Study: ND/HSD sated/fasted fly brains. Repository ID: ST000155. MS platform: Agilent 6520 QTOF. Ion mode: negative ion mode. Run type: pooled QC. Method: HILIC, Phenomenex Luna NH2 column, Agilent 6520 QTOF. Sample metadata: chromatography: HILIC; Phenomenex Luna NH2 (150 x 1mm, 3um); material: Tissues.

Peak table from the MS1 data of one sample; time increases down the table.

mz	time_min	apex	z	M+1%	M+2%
294.884	16.58	9.3e2	-	-	-
212.909	16.58	9.1e2	-	-	-
176.981	16.58	7.9e2	-	-	-
270.927	16.58	7.4e2	-	-	-
253.018	16.65	7.5e2	-	-	-
968.001	16.67	1.0e3	-	-	-
255.233	16.68	1.4e3	-	-	-
277.086	16.68	9.5e2	-	-	-
176.043	16.68	9.4e2	-	-	-
233.046	16.68	7.4e2	-	-	-
122.969	16.70	7.7e2	-	-	-
396.867	16.70	7.6e2	-	-	-
996.010	16.72	1.4e3	-	-	-
150.943	16.72	8.0e2	-	-	-
352.855	16.73	9.6e2	-	-	-
134.935	16.73	7.5e2	-	-	-
150.937	16.77	7.5e2	-	-	-
336.897	16.78	2.3e3	-	-	-
294.885	16.78	1.0e3	-	-	-
270.882	16.82	1.3e3	-	-	-
283.264	16.82	8.8e2	-	-	-
983.999	16.82	7.9e2	-	-	-
293.081	16.87	1.9e3	-	-	-
396.862	16.87	1.0e3	-	-	-
285.046	16.87	8.0e2	-	-	-
214.913	16.88	1.2e3	-	-	-
247.041	16.88	1.1e3	-	-	-
196.906	16.90	7.7e2	-	-	-
190.898	16.90	7.2e2	-	-	-
140.939	16.92	8.3e2	-	-	-
168.042	16.92	7.2e2	-	-	-
128.035	16.93	8.3e2	-	-	-
233.046	16.93	7.1e2	-	-	-
270.930	16.95	8.4e2	-	-	-
247.043	16.97	1.1e3	-	-	-
176.045	16.97	1.1e3	-	-	-
214.910	16.97	1.1e3	-	-	-
287.910	16.97	8.1e2	-	-	-
217.084	17.00	2.1e3	-	-	-
983.994	17.02	8.2e2	-	-	-
173.102	17.07	1.3e3	-	-	-
445.052	17.08	1.8e3	-	-	-
294.890	17.10	1.1e3	-	-	-
293.889	17.12	9.3e2	-	-	-
296.088	17.12	8.4e2	-	-	-
312.060	17.13	1.3e3	-	-	-
968.002	17.13	7.3e2	-	-	-
150.940	17.17	1.1e3	-	-	-
204.914	17.17	1.1e3	-	-	-
145.098	17.18	9.2e2	-	-	-
270.930	17.18	7.3e2	-	-	-
325.019	17.20	1.2e3	-	-	-
155.947	17.22	2.3e3	-	-	-
194.937	17.22	1.4e3	-	-	-
196.906	17.22	1.1e3	-	-	-
140.938	17.22	8.0e2	-	-	-
337.898	17.23	8.7e2	-	-	-
371.868	17.25	7.1e2	-	-	-
440.874	17.25	7.0e2	-	-	-
192.903	17.27	1.6e3	-	-	-
171.139	17.27	7.5e2	-	-	-
311.903	17.30	1.1e3	-	-	-
140.012	17.32	1.9e3	-	-	-
247.043	17.35	1.1e3	-	-	-
157.123	17.35	1.1e3	-	-	-
248.974	17.37	1.1e3	-	-	-
233.044	17.37	7.0e2	-	-	-
173.104	17.40	1.1e3	-	-	-
150.942	17.42	9.3e2	-	-	-
983.990	17.42	7.2e2	-	-	-
248.872	17.45	8.5e2	-	-	-
155.947	17.48	2.0e3	-	-	-
337.901	17.48	9.0e2	-	-	-
236.862	17.48	7.9e2	-	-	-
188.902	17.50	8.1e2	-	-	-
150.938	17.52	1.0e3	-	-	-
248.971	17.52	1.0e3	-	-	-
253.017	17.52	7.7e2	-	-	-
192.951	17.52	7.3e2	-	-	-
475.836	17.52	7.0e2	-	-	-
152.931	17.57	7.5e2	-	-	-
220.884	17.58	7.5e2	-	-	-
270.930	17.62	9.6e2	-	-	-
350.050	17.62	9.4e2	-	-	-
156.946	17.65	2.2e3	-	-	-
173.101	17.65	9.5e2	-	-	-
121.028	17.65	7.8e2	-	-	-
212.914	17.65	7.7e2	-	-	-
214.914	17.67	1.6e3	-	-	-
194.937	17.67	1.6e3	-	-	-
335.902	17.67	1.1e3	-	-	-
257.925	17.67	9.1e2	-	-	-
412.826	17.67	8.4e2	-	-	-
338.897	17.72	9.7e2	-	-	-
220.888	17.72	7.8e2	-	-	-
94.981	17.75	7.0e2	-	-	-
294.888	17.78	1.7e3	-	-	-
173.100	17.78	8.5e2	-	-	-
983.996	17.78	8.3e2	-	-	-
398.862	17.78	7.0e2	-	-	-
171.008	17.80	1.1e3	-	-	-
248.974	17.80	1.0e3	-	-	-
968.003	17.82	8.0e2	-	-	-
365.889	17.85	8.9e2	-	-	-
272.883	17.85	7.2e2	-	-	-
270.882	17.87	1.5e3	-	-	-
138.939	17.88	1.3e3	-	-	-
255.235	17.88	1.1e3	-	-	-
173.109	17.92	7.9e2	-	-	-
98.952	17.93	8.6e2	-	-	-
440.870	17.95	9.3e2	-	-	-
120.014	17.97	8.4e2	-	-	-
365.886	17.98	1.0e3	-	-	-
984.003	18.00	8.7e2	-	-	-
346.879	18.03	7.6e2	-	-	-
289.911	18.05	7.5e2	-	-	-
294.890	18.07	1.9e3	-	-	-
192.902	18.07	1.0e3	-	-	-
1034.990	18.10	8.4e2	-	-	-
311.901	18.12	1.4e3	-	-	-
414.873	18.12	1.1e3	-	-	-
371.868	18.12	9.9e2	-	-	-
247.050	18.12	7.6e2	-	-	-
338.898	18.13	1.1e3	-	-	-
440.874	18.13	9.5e2	-	-	-
155.948	18.15	1.9e3	-	-	-
412.827	18.15	1.1e3	-	-	-
157.122	18.17	9.7e2	-	-	-
967.995	18.17	7.2e2	-	-	-
212.917	18.18	7.5e2	-	-	-
196.903	18.20	1.4e3	-	-	-
165.019	18.20	7.5e2	-	-	-
209.935	18.22	7.0e2	-	-	-
442.866	18.23	1.4e3	-	-	-
289.907	18.23	8.5e2	-	-	-
270.884	18.25	1.2e3	-	-	-
335.901	18.27	2.0e3	-	-	-
440.871	18.27	1.0e3	-	-	-
318.888	18.27	7.1e2	-	-	-
194.939	18.28	1.9e3	-	-	-
214.914	18.28	1.9e3	-	-	-
287.912	18.28	1.8e3	-	-	-
414.871	18.28	1.6e3	1	24	21
150.937	18.28	1.5e3	-	-	-
430.835	18.28	1.3e3	-	-	-
257.928	18.28	8.5e2	-	-	-
366.886	18.30	2.1e3	-	-	-
274.881	18.30	1.6e3	-	-	-
475.840	18.30	1.2e3	-	-	-
248.972	18.30	1.2e3	-	-	-
208.068	18.30	7.3e2	-	-	-
293.891	18.33	2.2e3	-	-	-
518.850	18.37	9.8e2	-	-	-
233.041	18.37	9.7e2	-	-	-
157.123	18.38	1.1e3	-	-	-
328.060	18.40	8.1e2	-	-	-
372.866	18.42	9.3e2	-	-	-
594.776	18.42	7.1e2	-	-	-
365.888	18.43	8.7e2	-	-	-
272.090	18.45	1.5e3	-	-	-
150.939	18.45	9.8e2	-	-	-
209.933	18.47	7.3e2	-	-	-
289.909	18.48	8.3e2	-	-	-
143.108	18.48	7.1e2	-	-	-
259.920	18.50	1.1e3	-	-	-
311.903	18.50	1.1e3	-	-	-
490.801	18.52	8.5e2	-	-	-
435.084	18.57	7.2e2	-	-	-
155.946	18.58	2.0e3	-	-	-
214.915	18.58	1.5e3	-	-	-
208.068	18.58	7.6e2	-	-	-
186.974	18.60	7.3e2	-	-	-
337.898	18.62	2.3e3	-	-	-
312.902	18.63	1.3e3	-	-	-
535.807	18.63	1.3e3	-	-	-
354.853	18.63	7.6e2	-	-	-
234.922	18.67	2.3e3	-	-	-
457.832	18.67	9.4e2	-	-	-
98.952	18.67	7.7e2	-	-	-
330.916	18.67	7.7e2	-	-	-
270.887	18.67	7.0e2	-	-	-
414.873	18.68	2.1e3	1	34	30
338.896	18.68	1.5e3	-	-	-
500.835	18.68	7.4e2	-	-	-
335.902	18.70	2.3e3	-	-	-
518.848	18.70	1.7e3	1	47	35
296.038	18.70	1.3e3	-	-	-
500.841	18.70	7.7e2	-	-	-
311.035	18.70	7.3e2	-	-	-
456.832	18.72	2.1e3	-	-	-
412.824	18.72	1.8e3	-	-	-
473.845	18.72	1.7e3	-	-	-
395.868	18.72	1.7e3	-	-	-
578.816	18.72	1.6e3	1	61	35
552.818	18.72	1.0e3	-	-	-
536.807	18.72	9.6e2	-	-	-
594.778	18.72	9.6e2	-	-	-
638.783	18.72	8.1e2	-	-	-
403.179	18.72	7.1e2	-	-	-
257.925	18.73	1.1e3	-	-	-
